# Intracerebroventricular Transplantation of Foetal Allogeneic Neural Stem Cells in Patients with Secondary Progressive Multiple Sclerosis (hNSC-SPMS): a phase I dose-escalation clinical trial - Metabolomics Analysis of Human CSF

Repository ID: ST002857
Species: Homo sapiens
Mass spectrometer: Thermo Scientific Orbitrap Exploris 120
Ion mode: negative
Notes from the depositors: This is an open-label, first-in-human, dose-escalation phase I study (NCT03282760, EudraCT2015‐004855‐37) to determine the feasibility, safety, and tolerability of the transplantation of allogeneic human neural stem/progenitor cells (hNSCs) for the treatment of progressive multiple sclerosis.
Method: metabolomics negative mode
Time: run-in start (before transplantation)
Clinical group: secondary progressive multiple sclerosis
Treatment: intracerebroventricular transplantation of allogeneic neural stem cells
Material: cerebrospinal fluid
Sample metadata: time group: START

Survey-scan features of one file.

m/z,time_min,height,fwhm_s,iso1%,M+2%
217.0298,0.83,1.6e5,1,-,-
752.8420,0.83,1.6e5,2,-,-
87.0088,0.83,1.5e5,14,-,-
710.8308,0.83,1.4e5,2,-,-
112.9880,0.83,1.4e5,2,-,-
142.9752,0.83,1.1e5,1,-,-
330.9428,0.83,1.0e5,2,-,-
548.8995,0.83,1.0e5,2,-,-
518.9098,0.83,8.9e4,2,-,-
492.9067,0.83,8.0e4,2,-,-
436.9068,0.83,7.2e4,2,-,-
352.9454,0.83,1.4e6,3,7,-
392.9380,0.83,9.5e5,3,-,-
232.9655,0.83,8.7e5,9,-,-
262.9552,0.83,6.7e5,8,-,-
458.9099,0.83,6.6e5,2,9,-
226.9964,0.83,6.5e5,2,-,-
564.8740,0.83,4.4e5,2,-,-
498.9024,0.83,4.0e5,2,-,-
302.9477,0.83,3.8e5,3,-,-
208.9859,0.83,3.2e5,1,-,-
588.8354,0.83,3.2e5,2,-,-
522.8636,0.83,3.1e5,2,-,-
670.8387,0.83,3.0e5,2,-,-
94.9806,0.83,2.8e5,1,-,-
604.8667,0.83,2.7e5,2,-,-
338.9298,0.83,2.6e5,3,-,-
420.9329,0.83,2.4e5,2,-,-
490.9150,0.83,2.1e5,2,-,-
228.9929,0.83,2.0e5,1,-,-
460.9255,0.83,1.9e5,2,-,-
580.8481,0.83,1.7e5,2,-,-
514.8763,0.83,1.4e5,2,-,-
326.9663,0.83,1.3e5,2,-,-
734.7920,0.83,1.3e5,2,-,-
450.8966,0.83,1.2e5,2,-,-
145.0619,0.83,1.2e5,4,-,-
210.9828,0.83,1.2e5,1,-,-
776.8026,0.83,1.2e5,1,-,-
114.9803,0.83,1.2e5,5,-,-
538.8375,0.83,1.1e5,2,-,-
111.0088,0.83,1.1e5,2,-,-
288.9320,0.83,1.1e5,1,-,-
620.8407,0.83,1.1e5,2,-,-
686.8123,0.83,1.0e5,1,-,-
144.9754,0.83,1.0e5,5,-,-
85.0295,0.83,8.1e4,6,-,-
466.8963,0.83,8.0e4,1,-,-
426.9354,0.83,7.7e4,3,-,-
354.9037,0.83,7.2e4,2,-,-
468.9455,0.83,6.3e4,1,-,-
376.9067,0.83,6.9e5,2,8,-
482.8710,0.83,4.0e5,2,-,-
272.9581,0.83,3.7e5,3,-,-
173.1044,0.83,3.6e5,5,-,-
368.9194,0.83,2.9e5,3,-,-
612.7964,0.83,2.6e5,2,-,-
408.9120,0.83,2.2e5,3,-,-
474.8837,0.83,2.0e5,2,-,-
628.8279,0.83,2.0e5,2,-,-
506.8322,0.83,1.9e5,2,-,-
604.8093,0.83,1.6e5,2,-,-
824.7250,0.83,1.5e5,1,-,-
498.8450,0.83,1.5e5,2,-,-
256.9268,0.83,1.5e5,3,-,-
694.7997,0.83,1.5e5,2,-,-
296.9193,0.83,1.4e5,2,-,-
652.7890,0.83,1.4e5,2,-,-
718.7611,0.83,1.2e5,2,-,-
526.8973,0.83,1.1e5,2,-,-
410.9039,0.83,1.1e5,3,-,-
350.8700,0.83,1.0e5,2,-,-
367.8817,0.83,8.7e4,1,-,-
734.7348,0.83,8.3e4,2,-,-
562.7986,0.83,7.9e4,1,-,-
243.0622,0.83,7.7e4,2,-,-
456.8344,0.83,6.9e4,2,-,-
310.9350,0.84,1.1e6,3,5,-
416.8992,0.84,4.7e5,2,-,-
244.9631,0.84,4.2e5,3,-,-
400.8678,0.84,3.9e5,2,-,-
244.9058,0.84,2.0e5,3,-,-
546.8247,0.84,1.8e5,2,-,-
378.9224,0.84,1.7e5,2,-,-
628.7707,0.84,1.2e5,2,-,-
368.8935,0.84,1.2e5,3,-,-
758.7531,0.84,7.9e4,2,-,-
644.8017,0.84,7.4e4,2,-,-
408.8547,0.84,7.1e4,2,-,-
522.8061,0.84,6.8e4,2,-,-
162.9601,0.84,1.2e6,3,-,-
228.9318,0.84,9.5e5,3,-,-
220.9446,0.84,4.5e5,4,-,-
334.8962,0.84,4.3e5,2,-,-
190.9550,0.84,3.6e5,3,-,-
286.9164,0.84,3.5e5,3,-,-
268.9244,0.84,3.4e5,2,-,-
262.9293,0.84,2.6e5,4,-,-
326.9090,0.84,2.5e5,3,-,-
294.9036,0.84,2.4e5,2,-,-
392.8807,0.84,2.0e5,3,-,-
440.8604,0.84,1.9e5,2,-,-
432.8732,0.84,1.5e5,2,-,-
178.9340,0.84,1.5e5,4,-,-
92.9280,0.84,1.3e5,12,-,-
416.8420,0.84,1.1e5,2,-,-
312.9143,0.84,1.1e5,2,-,-
188.9393,0.85,4.3e5,3,-,-
122.9676,0.85,3.1e5,4,-,-
180.9262,0.85,2.3e5,4,-,-
304.9399,0.85,1.8e5,4,-,-
140.9782,0.85,1.6e5,5,-,-
344.9323,0.85,1.5e5,3,-,-
328.9012,0.85,1.5e5,4,-,-
206.9499,0.85,1.4e5,4,-,-
246.8979,0.85,1.2e5,3,-,-
224.9338,0.85,1.1e5,5,-,-
220.9187,0.85,7.5e4,3,-,-
176.9837,0.85,7.3e4,4,-,-
100.9856,0.85,6.8e5,12,-,-
264.9264,0.85,7.7e4,3,-,-
182.9232,0.85,7.5e4,4,-,-
166.9574,0.85,6.7e4,5,-,-
80.0016,0.85,6.6e4,70,-,-
222.9368,0.86,3.8e5,4,-,-
184.9680,0.86,8.5e4,4,-,-
278.9032,0.86,6.4e4,3,-,-
156.9650,0.86,1.1e5,5,-,-
76.9590,0.87,6.6e4,5,-,-
74.9619,0.87,1.6e5,8,-,-
290.9451,0.87,8.2e4,5,-,-
134.8947,0.89,5.1e5,17,-,-
151.0262,0.89,4.2e5,1,-,-
202.0486,0.89,1.2e5,1,-,-
129.0193,0.89,7.0e4,1,-,-
180.0666,0.89,1.3e6,1,9,-
135.0313,0.89,2.2e5,1,-,-
262.0697,0.89,1.7e5,1,-,-
243.0622,0.90,6.7e5,1,-,-
279.0390,0.90,2.1e5,1,-,-
131.0714,0.90,9.0e4,2,-,-
203.0496,0.90,7.9e4,1,-,-
281.0360,0.90,6.7e4,1,-,-
212.0904,0.90,3.3e5,2,11,-
170.0799,0.90,1.8e5,2,-,-
115.0401,0.90,1.7e5,8,-,-
252.0829,0.90,7.4e4,2,-,-
188.0460,0.90,7.0e4,2,-,-
241.0121,0.91,1.2e5,2,-,-
96.9601,0.92,1.6e5,7,-,-
195.9059,0.92,6.2e4,8,-,-
87.0452,0.92,9.0e4,67,-,-
121.0296,0.92,7.6e4,49,-,-
96.9697,0.93,1.8e5,39,-,-
136.8917,0.94,1.6e5,9,-,-
203.0230,0.95,8.9e4,3,-,-
194.9059,0.96,4.0e5,11,-,-
193.9631,0.96,1.1e5,33,-,-
93.0207,0.96,1.1e5,4,-,-
129.0557,0.97,1.3e5,7,-,-
96.9601,1.02,1.7e5,6,-,-
93.0207,1.02,1.1e5,2,-,-
109.0408,1.06,7.3e4,20,-,-
164.0717,1.06,1.2e5,6,-,-
129.0558,1.07,4.3e5,8,-,-
94.9251,1.10,9.0e4,37,-,-
92.9280,1.11,1.3e5,7,-,-
96.9601,1.12,1.8e5,9,-,-
93.0207,1.16,1.1e5,8,-,-
92.9281,1.18,1.1e5,31,-,-
87.0088,1.19,1.1e5,11,-,-
164.0718,1.20,8.2e5,14,10,-
172.9942,1.22,6.3e4,10,-,-
93.0207,1.23,1.1e5,5,-,-
109.0408,1.23,6.8e4,11,-,-
83.0251,1.24,4.9e5,54,-,-
86.0248,1.24,1.2e5,58,-,-
172.9942,1.28,1.3e5,4,-,-
96.9601,1.29,1.8e5,8,-,-
172.9942,1.31,1.3e5,2,-,-
165.8374,1.31,7.5e4,15,-,-
301.0267,1.33,1.5e5,31,-,-
115.0513,1.33,1.2e5,29,-,-
159.0150,1.34,4.1e5,29,14,11
203.0295,1.34,1.6e5,35,-,-
204.0264,1.34,6.9e4,33,-,-
172.9942,1.34,1.5e5,3,-,-
176.9811,1.34,9.4e4,31,-,-
75.0088,1.35,1.8e5,3,-,-
96.9601,1.35,1.8e5,7,-,-
68.0142,1.35,1.8e5,52,-,-
97.0408,1.35,8.9e4,38,-,-
85.0044,1.35,6.6e4,45,-,-
202.0264,1.36,7.7e5,35,-,-
222.9767,1.36,7.5e4,29,-,-
75.0088,1.37,2.2e5,13,-,-
343.0371,1.37,9.7e4,33,-,-
161.0126,1.38,6.9e4,28,-,-
241.0180,1.38,6.4e4,25,-,-
103.0401,1.38,2.3e5,7,-,-
